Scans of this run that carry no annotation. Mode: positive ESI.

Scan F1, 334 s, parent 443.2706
398.342:100  399.345:29  400.349:4  129.055:4  85.029:3  98.097:2

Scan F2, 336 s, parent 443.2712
398.343:100  399.346:26  400.349:4  129.055:4  85.029:3

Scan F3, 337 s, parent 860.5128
852.512:100  853.516:50  856.524:44  857.526:23  854.516:17  858.530:6  855.519:5

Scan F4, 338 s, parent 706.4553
706.455:100  704.438:3

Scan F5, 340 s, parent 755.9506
500.310:100  256.132:67  173.129:56  238.121:49  155.082:33  501.312:24  341.221:24  245.187:23  187.148:19  86.098:19  381.314:19  201.125:18  624.863:18  469.200:18  369.214:18  271.206:17  482.299:16  212.104:15  228.134:14  728.396:13  412.293:12  215.141:12  226.157:11  370.218:11  129.104:9  487.224:9  120.082:9  287.101:9

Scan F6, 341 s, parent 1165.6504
852.516:100  853.519:49  854.521:14  855.526:2

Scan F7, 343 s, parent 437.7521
398.344:100  399.347:39  437.752:12  98.098:11  129.054:10  400.352:8  147.065:7  85.030:7  120.081:5  97.030:3  111.045:3  99.100:3  83.049:3  257.098:3  135.118:2  171.065:2  239.100:2  163.058:2  145.103:2  131.078:2  130.057:2

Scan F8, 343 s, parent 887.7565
884.496:100  887.751:81  251.125:77  233.129:71  885.507:70  653.373:55  795.048:45  318.146:44  795.384:43  183.149:40  447.190:39  120.081:37  415.324:35  454.765:33  852.513:33  761.406:32  878.089:32  794.716:32  883.465:30  231.110:29  206.103:28  795.720:28  348.145:28  878.424:28  234.134:27  761.906:26  853.729:26  261.129:25

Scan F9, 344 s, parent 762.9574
252.135:100  270.146:73  173.129:73  187.145:59  514.325:51  169.098:42  245.187:39  201.124:28  215.140:27  86.097:24  631.860:24  412.292:18  383.230:18  141.102:17  365.218:17  632.362:16  515.326:16  640.866:15  469.206:15  641.366:14  253.138:14  355.235:13  572.304:13  487.216:12  600.300:12  287.099:12  129.102:12  496.315:11

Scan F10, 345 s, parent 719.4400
270.145:100  86.096:90  201.124:84  252.137:84  169.098:67  129.104:58  120.080:51  141.102:51  187.146:50  111.075:47  136.078:42  229.119:41  400.184:40  395.298:38  588.846:38  513.266:35  356.229:34  520.765:34  367.241:34  185.130:33  413.305:32  372.192:31  698.388:31  373.190:30  647.252:30  147.073:30  173.157:30  159.076:29

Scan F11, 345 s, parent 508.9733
173.129:100  252.134:44  86.096:42  287.099:42  398.343:32  129.102:28  120.080:23  201.124:21  110.069:19  372.194:18  173.059:17  141.102:16  230.078:16  169.094:15  270.149:14  356.121:14  136.076:14  214.119:14  487.217:14  132.104:13  231.099:13  399.344:13  197.171:13  294.087:13  412.214:12  187.148:12  183.118:12  242.080:12

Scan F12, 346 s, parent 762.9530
173.130:100  252.134:92  187.145:60  270.144:53  514.322:47  120.080:39  169.098:37  86.096:37  245.186:33  258.108:32  412.290:31  215.136:29  276.130:29  129.102:27  141.101:27  226.120:22  261.154:20  631.866:20  569.328:19  287.096:19  259.094:18  253.138:18  183.151:18  326.172:18  688.399:18  423.183:18  383.225:17  688.899:17

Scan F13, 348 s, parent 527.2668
120.081:100  166.087:40  110.072:39  173.129:37  217.134:30  253.093:24  338.183:15  245.129:12  368.121:12  354.651:7  121.085:7  129.103:6  470.730:6  174.131:6  103.054:5  414.188:5  422.204:5  522.263:5  181.108:5  218.137:5  86.098:5  428.187:5  167.088:5  465.720:4  149.060:4  474.179:4  365.661:4  522.763:4

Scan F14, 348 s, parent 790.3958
245.129:100  217.134:91  173.128:49  509.275:48  344.199:46  265.155:42  790.397:40  338.183:34  120.080:33  110.072:29  707.853:27  246.131:27  708.355:26  166.088:23  528.247:21  253.093:20  510.279:20  658.824:19  218.136:18  658.324:17  219.151:16  247.144:16  453.209:16  585.284:15  279.098:15  541.199:15  568.238:14  201.123:14

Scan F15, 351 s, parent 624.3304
622.032:100  173.129:22  245.130:21  540.009:16  129.102:15  344.199:13  217.134:12  218.150:9  120.081:8  201.125:8  491.267:7  247.145:6  477.991:6  558.019:6  589.212:5  219.151:5  393.972:4  411.252:4  455.988:4  345.200:4  475.996:4  463.271:3  541.010:3  246.133:3  233.167:3  346.089:3  411.753:3  226.121:3

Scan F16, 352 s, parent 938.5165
938.515:100  894.521:9  895.523:5  896.527:2  380.331:1  189.077:1  734.446:1  398.341:1  935.987:1  834.497:1  129.055:1

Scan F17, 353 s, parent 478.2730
398.341:100  399.346:36  120.081:18  215.056:17  129.055:15  129.102:12  111.043:12  84.084:8  173.128:8  245.130:7  426.339:6  247.146:6  110.072:5  368.118:5  226.122:5  105.020:5  219.154:5  147.069:4  233.161:4  201.125:4  380.326:4  83.049:4  213.082:4  87.008:3  139.039:3  246.184:3  396.320:3  134.096:3

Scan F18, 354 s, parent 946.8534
946.850:100  129.101:40  942.993:30  852.513:25  204.084:23  425.236:22  138.054:22  126.053:22  934.545:19  197.131:19  185.091:18  186.085:18  300.114:18  217.133:17  186.124:16  120.081:16  520.751:15  147.064:15  344.195:15  219.154:15  706.454:15  943.998:15  203.083:14  928.441:14  943.510:14  343.155:14  707.441:14  127.036:14

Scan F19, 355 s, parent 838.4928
838.494:100  129.101:25  197.132:23  245.128:18  156.073:18  84.080:18  86.099:16  217.133:14  247.143:13  173.131:12  227.103:11  228.136:11  183.149:11  175.104:11  103.056:10  136.076:10  186.092:10  473.233:10  213.094:10  233.152:10  86.031:10  84.046:10  472.276:9  545.268:9  116.069:9  218.114:9  246.127:9  576.264:9

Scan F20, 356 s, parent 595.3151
129.101:100  120.080:88  217.132:77  136.076:55  245.130:49  344.195:36  84.081:36  219.151:36  110.070:34  235.108:29  187.105:28  121.081:26  247.141:24  166.085:24  263.098:22  592.381:21  147.114:20  271.202:20  218.147:19  183.110:19  86.095:18  103.054:18  593.381:18  147.075:18  399.352:18  186.126:18  383.344:18  406.221:18

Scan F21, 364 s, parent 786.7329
120.080:100  245.128:55  129.102:55  217.132:49  136.076:49  265.154:39  335.132:29  227.101:25  201.123:23  235.111:22  172.073:21  233.165:20  344.198:19  118.089:19  191.085:18  266.161:17  200.137:17  213.160:17  419.193:16  195.107:16  87.055:15  784.406:15  766.417:15  211.146:15  510.282:15  702.380:14  758.396:14  199.109:14

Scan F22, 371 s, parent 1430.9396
1430.942:100  245.129:27  187.143:27  360.194:26  120.081:26  217.135:25  1424.942:21  116.071:19  1425.595:19  215.141:16  1425.234:14  136.074:13  246.131:13  263.139:12  143.118:12  1393.574:11  1427.448:11  1425.284:11  185.099:11  202.083:10  463.308:10  251.100:10  445.298:10  1425.940:10  1378.606:9  272.160:9  1425.023:9  1394.259:9

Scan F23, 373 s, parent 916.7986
673.384:100  900.513:65  228.133:48  772.454:45  674.388:41  818.359:40  762.314:35  574.762:34  901.528:34  631.778:33  761.815:33  697.293:31  861.398:29  301.114:28  129.102:27  530.231:27  414.199:27  217.083:26  616.370:25  487.322:25  773.451:24  874.905:24  697.798:23  575.251:23  147.113:23  883.488:22  818.863:22  86.096:22

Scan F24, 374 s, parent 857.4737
853.509:100  854.516:63  116.072:40  136.074:40  855.512:27  120.078:22  187.141:21  217.137:20  185.093:19  276.134:17  240.137:17  843.801:16  157.100:15  375.186:15  183.115:15  229.115:14  509.608:14  258.106:14  284.193:13  183.144:13  199.075:13  169.125:12  129.101:12  468.306:12  491.280:12  131.058:12  237.093:12  329.183:12

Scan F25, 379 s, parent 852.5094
852.510:100  116.070:5  136.076:4  129.103:4  120.082:4  187.142:3  244.128:3  86.096:3  245.125:2  124.111:2  217.140:2  229.117:2  103.053:2  183.119:2  203.104:2  84.082:2  216.134:2  169.128:2  177.070:2  228.131:2  213.116:2  808.767:2  171.118:2  84.051:2  87.056:2  145.030:2  358.144:2  143.118:2

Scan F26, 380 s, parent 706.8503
129.102:100  120.082:75  244.094:68  229.121:61  276.134:55  242.114:54  261.090:53  186.088:52  358.136:50  104.051:49  183.115:46  687.432:45  231.099:44  199.111:43  688.438:43  326.174:42  203.101:42  141.066:41  224.102:41  241.086:39  375.132:39  343.159:38  185.092:37  102.055:35  362.100:35  189.082:34  228.132:34  84.079:32

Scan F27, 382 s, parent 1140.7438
201.124:100  116.069:23  1140.745:18  229.119:18  202.126:12  245.129:8  187.142:6  286.138:6  217.135:6  360.190:5  1136.515:5  230.123:5  86.100:5  156.104:5  387.189:5  263.139:4  136.074:4  183.114:4  143.121:4  138.092:3  1136.255:3  165.087:3  254.147:3  1111.752:3  1133.755:3  1072.477:3  365.312:3  1110.504:3

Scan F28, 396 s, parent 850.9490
229.118:100  120.080:94  276.134:72  357.179:68  375.187:62  157.131:60  185.130:52  258.108:51  641.325:50  118.085:46  259.110:45  244.090:44  183.119:43  522.256:43  241.084:41  388.146:39  440.212:39  129.105:38  326.174:37  343.166:36  247.129:35  358.161:35  405.176:34  518.252:31  538.315:31  277.132:31  240.104:31  359.163:29

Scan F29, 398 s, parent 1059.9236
1059.923:100  227.105:19  136.072:15  270.180:14  185.095:14  129.100:13  1022.213:12  951.201:12  324.226:11  183.151:11  143.119:11  116.070:11  194.100:10  228.112:10  951.867:10  84.082:10  326.170:10  383.262:10  821.910:9  932.832:9  989.531:9  989.880:9  163.044:9  1055.845:9  200.113:8  1054.262:8  1041.070:8  928.865:8

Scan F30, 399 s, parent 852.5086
852.509:100  326.173:4  229.114:3  116.069:3  415.773:3  811.517:2  209.131:2  368.197:2  304.171:2  850.478:2  138.077:2  132.106:2  621.093:2  212.113:2  258.122:2  490.186:2  170.145:2  848.277:2  850.819:2  354.111:2  553.263:2  788.404:2  285.119:2  234.061:2  343.174:2  360.156:2  517.294:2  237.128:2

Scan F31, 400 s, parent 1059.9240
1059.923:100  270.181:24  116.072:18  227.100:17  326.169:14  187.141:12  185.163:11  199.108:11  211.146:11  129.101:10  183.146:10  355.266:10  284.193:9  932.157:9  1045.076:9  895.126:9  171.116:8  199.180:8  120.079:8  1022.236:8  356.220:8  489.245:8  933.464:8  1052.727:8  1026.558:7  325.192:7  989.534:7  483.098:7

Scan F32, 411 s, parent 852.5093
852.507:100  120.082:6  187.139:5  211.183:5  129.103:5  159.097:5  844.829:4  217.143:4  121.084:4  201.126:4  485.241:3  245.078:3  847.200:3  170.135:3  442.154:3  850.805:3  223.125:3  336.130:3  558.264:3  204.085:3  420.224:3  719.386:3  116.073:3  156.960:3  728.863:3  136.076:3  174.105:3  782.919:3

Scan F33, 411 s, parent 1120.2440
116.071:100  229.155:55  1120.248:45  138.057:26  758.034:24  187.142:22  1056.017:19  201.122:18  86.094:16  102.053:16  217.141:16  1089.236:16  120.080:15  136.074:15  922.615:15  1116.002:15  1116.853:14  1050.637:14  359.180:14  372.877:14  444.180:14  1003.536:14  1091.994:14  219.113:13  1116.527:13  929.100:13  1035.015:13  1093.438:13

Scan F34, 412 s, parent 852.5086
852.507:100  84.045:6  171.111:5  120.082:5  850.817:5  111.096:4  116.069:4  848.931:4  811.465:4  86.112:4  401.261:4  86.097:4  199.067:4  212.106:4  301.013:4  508.338:4  641.736:4  121.042:4  298.115:4  243.126:3  673.351:3  850.472:3  822.206:3  830.878:3  418.261:3  124.040:3  286.157:3  428.201:3

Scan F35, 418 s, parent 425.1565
425.156:100  136.075:22  129.102:15  232.164:14  221.112:12  179.014:11  407.149:11  174.097:11  289.104:11  102.056:11  110.067:11  167.078:11  229.117:11  93.069:10  295.157:10  371.841:10  168.066:10  299.707:10  91.054:10  131.073:10  261.081:10  269.946:10  338.208:10  156.003:9  217.116:9  237.199:9  328.205:9  98.978:9

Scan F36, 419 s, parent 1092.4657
116.070:100  229.156:56  86.098:41  136.076:37  120.079:31  187.145:26  1059.002:24  237.128:23  1090.695:23  157.064:22  1045.146:19  1028.577:19  1059.718:19  1090.456:19  1089.969:18  1092.463:18  142.068:18  177.104:18  1063.515:17  1083.371:17  1080.682:17  1080.947:17  1087.471:17  947.439:17  143.112:16  205.103:16  1090.164:16  213.063:15

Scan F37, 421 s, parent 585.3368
216.123:100  585.337:22  159.064:20  217.125:18  371.217:8  123.116:8  202.107:7  558.024:6  102.092:5  176.092:5  242.134:5  324.217:5  115.041:5  298.201:4  207.112:4  85.087:4  124.119:4  145.101:4  160.070:3  409.163:3  372.223:3  457.529:3  373.233:3  529.311:3  99.043:3  559.036:3  141.108:3  243.949:3

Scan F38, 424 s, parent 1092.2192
116.071:100  187.144:40  229.151:35  120.078:26  1089.509:25  223.104:21  1092.213:20  136.075:19  101.076:18  237.121:17  1081.199:17  1056.762:17  169.129:17  108.057:16  998.465:16  157.100:16  1014.608:16  1024.926:16  199.140:15  1064.215:15  254.150:15  1006.625:15  175.056:14  91.065:14  266.202:14  1016.572:14  151.090:13  486.157:13

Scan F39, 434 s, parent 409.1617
409.161:100  185.011:5  105.034:4  153.086:4  226.970:4  135.119:4  275.148:4  269.087:4  132.980:4  130.073:4  235.111:4  289.108:4  129.100:3  369.112:3  142.973:3  287.942:3  147.944:3  164.987:3  264.272:3  260.128:3  262.938:3  107.079:3  120.081:3  166.905:3  213.065:3  84.043:3  246.949:3  271.155:3

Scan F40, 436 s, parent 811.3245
425.137:100  426.140:25  409.161:14  427.136:13  410.166:3

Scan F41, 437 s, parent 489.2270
105.070:100  119.049:17  249.111:14  121.064:14  106.073:12  111.043:6  129.055:5  103.054:4  91.052:4  250.117:4  120.052:3  409.153:3  143.085:3  185.095:3  104.071:3  195.000:2  87.046:2  233.049:2  387.181:2

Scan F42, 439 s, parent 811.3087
425.137:100  426.138:32  409.166:32  427.140:12  129.103:8  199.115:4  425.662:4  533.293:4  807.951:4  300.089:4  731.667:4  329.124:4  127.085:4  116.071:4  277.174:4  611.172:4  372.163:4  136.077:3  371.105:3  381.162:3  428.905:3  491.013:3  561.251:3  265.129:3  410.168:3  464.908:3  184.082:3  199.149:3

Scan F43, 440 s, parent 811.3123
425.136:100  426.138:24  409.165:15  427.142:12  410.171:6  183.112:6  662.231:4  423.237:4  266.185:4  748.342:4  325.166:4  457.261:4  273.094:4  171.082:4  200.118:4  176.123:4  286.183:4  406.860:4  755.867:4  149.063:3  445.224:3  499.233:3  589.430:3  243.136:3  252.138:3  809.169:3  120.090:3  186.084:3

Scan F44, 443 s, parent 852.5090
852.508:100  202.162:7  410.174:7  121.083:6  129.101:6  171.108:6  197.128:6  281.204:6  134.051:6  86.097:6  120.077:5  225.164:5  213.162:5  215.111:5  330.175:5  131.084:5  133.060:5  443.790:5  826.424:5  111.045:5  357.004:5  373.161:5  409.153:5  108.964:5  187.111:5  451.180:5  727.859:4  136.072:4

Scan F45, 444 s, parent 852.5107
852.508:100  136.081:16  186.084:12  120.079:11  838.754:10  409.167:10  245.184:9  262.152:9  352.731:9  349.274:8  718.315:8  849.400:8  154.054:8  200.146:8  538.310:8  205.102:7  349.218:7  451.315:7  197.106:7  295.191:7  312.157:7  780.212:7  756.425:7  129.104:7  187.152:7  202.089:7  255.100:6  176.075:6

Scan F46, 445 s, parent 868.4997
868.504:100  116.071:17  440.212:13  847.142:13  838.633:12  86.099:11  102.058:10  635.982:10  120.083:10  706.745:9  720.491:9  392.984:9  827.562:9  747.630:8  861.482:8  324.097:8  308.692:8  136.075:8  195.012:8  481.207:8  718.704:8  723.606:8  229.106:8  44.986:8  201.118:8  782.708:8  850.473:8  188.110:7

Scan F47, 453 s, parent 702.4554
316.285:100  317.287:30  280.262:16  298.274:16  263.237:8  169.104:6  138.065:6  496.878:6  299.277:5  121.100:5  83.085:5  183.153:5  120.077:4  155.123:4  281.275:4  109.103:4  147.113:4  280.145:4  233.104:4  243.108:4  700.848:4  169.130:4  198.143:4  223.212:4  389.174:4  95.085:4  175.151:4  427.268:4

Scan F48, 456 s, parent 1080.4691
116.071:100  229.155:54  120.080:33  136.076:33  187.143:30  1080.479:24  1078.714:22  1078.208:15  1077.734:15  1008.949:14  1077.991:14  142.122:12  1051.945:12  1040.441:11  1073.986:11  115.084:11  189.145:11  121.086:11  216.102:10  256.143:10  268.054:10  86.098:10  260.211:10  155.122:10  1014.006:10  1049.209:10  1046.104:10  129.103:9

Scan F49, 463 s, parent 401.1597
331.131:100  119.049:82  175.016:74  275.069:32  387.191:24  231.077:23  93.070:10  113.058:8  115.963:8  111.041:8  91.056:7  265.105:7  267.126:7  243.077:7  258.972:6  117.953:6  101.054:6  131.980:6  133.974:6  139.892:5  120.054:5  233.979:5  120.077:5  123.010:5  147.082:5  393.995:5  186.969:5  314.938:5

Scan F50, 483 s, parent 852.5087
852.507:100  850.489:16  120.080:15  216.136:12  435.888:12  438.183:11  540.313:11  388.162:11  185.095:11  602.991:10  717.420:10  126.054:10  274.229:10  373.127:10  709.390:10  169.132:9  582.279:9  643.823:9  408.169:9  595.771:9  808.738:9  102.056:9  187.147:9  230.078:9  245.187:9  394.894:9  687.374:9  98.054:8

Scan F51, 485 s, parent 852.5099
852.508:100  850.486:21  120.090:15  116.070:15  566.146:15  307.143:14  200.149:13  696.018:13  413.990:12  258.114:11  284.186:11  589.788:11  199.191:11  401.165:11  802.417:11  143.121:11  274.071:11  386.949:11  169.130:10  644.022:10  714.505:10  437.206:10  486.286:10  84.081:10  235.115:9  643.788:9  179.107:9  215.131:9

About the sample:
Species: Solanum tuberosum
MS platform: maXis Impact
Preparation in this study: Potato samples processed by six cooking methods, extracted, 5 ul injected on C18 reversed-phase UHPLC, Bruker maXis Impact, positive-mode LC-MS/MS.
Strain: Atlantic
Flesh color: White
Treatment: Baked
Material: potato tuber
Method: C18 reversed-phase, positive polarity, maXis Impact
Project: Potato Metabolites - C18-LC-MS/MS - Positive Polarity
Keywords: Potato metabolites
